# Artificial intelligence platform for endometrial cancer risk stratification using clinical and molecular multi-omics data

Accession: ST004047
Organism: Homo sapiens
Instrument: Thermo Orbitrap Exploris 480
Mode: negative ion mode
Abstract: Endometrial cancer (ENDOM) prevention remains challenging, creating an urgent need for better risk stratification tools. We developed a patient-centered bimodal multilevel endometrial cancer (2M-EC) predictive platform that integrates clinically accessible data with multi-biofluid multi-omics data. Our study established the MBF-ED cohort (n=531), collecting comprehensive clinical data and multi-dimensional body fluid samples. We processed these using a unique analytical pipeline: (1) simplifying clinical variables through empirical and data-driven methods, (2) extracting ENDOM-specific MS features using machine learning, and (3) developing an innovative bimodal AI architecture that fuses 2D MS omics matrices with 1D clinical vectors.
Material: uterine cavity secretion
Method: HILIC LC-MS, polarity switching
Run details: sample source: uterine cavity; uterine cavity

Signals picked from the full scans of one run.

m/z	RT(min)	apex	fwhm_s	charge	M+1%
253.131	5.49	9.6e5	6	1	13
171.078	5.49	6.7e5	11	-	-
452.138	5.49	4.2e5	5	-	-
110.072	5.49	4.0e5	5	-	-
196.073	5.50	1.0e6	5	-	-
154.062	5.50	8.2e5	6	-	-
159.078	5.50	4.2e5	13	-	-
138.067	5.51	1.0e6	5	-	-
293.176	5.51	4.1e5	17	1	23
283.130	5.51	3.3e5	16	-	-
409.221	5.51	2.6e5	5	-	-
329.054	5.51	2.4e5	5	-	-
327.181	5.52	1.7e6	16	-	-
103.040	5.52	1.5e6	12	-	-
115.059	5.52	1.5e6	6	-	-
309.171	5.52	1.0e6	19	-	-
157.098	5.52	9.1e5	6	1	11
219.099	5.52	6.2e5	5	-	-
226.120	5.52	5.7e5	8	-	-
133.014	5.52	4.4e5	18	-	-
236.105	5.52	4.1e5	20	-	-
326.197	5.52	3.1e5	13	-	-
143.083	5.52	3.0e5	5	-	-
224.057	5.53	1.7e6	5	1	11
387.120	5.53	5.4e5	5	-	-
121.030	5.53	5.2e5	109	-	-
461.081	5.53	5.1e5	5	-	-
307.067	5.53	5.1e5	5	-	-
282.084	5.53	4.3e5	9	-	-
147.030	5.53	3.0e5	7	-	-
141.017	5.54	2.9e6	9	-	-
134.895	5.54	2.8e6	3	-	-
136.892	5.54	8.8e5	3	-	-
154.966	5.54	7.9e5	6	-	-
215.067	5.54	4.7e5	5	-	-
203.056	5.54	4.4e5	5	-	-
96.960	5.54	3.0e5	9	-	-
323.079	5.57	2.1e6	6	1	9
304.034	5.57	1.7e6	5	1	11
322.083	5.57	5.2e5	6	-	-
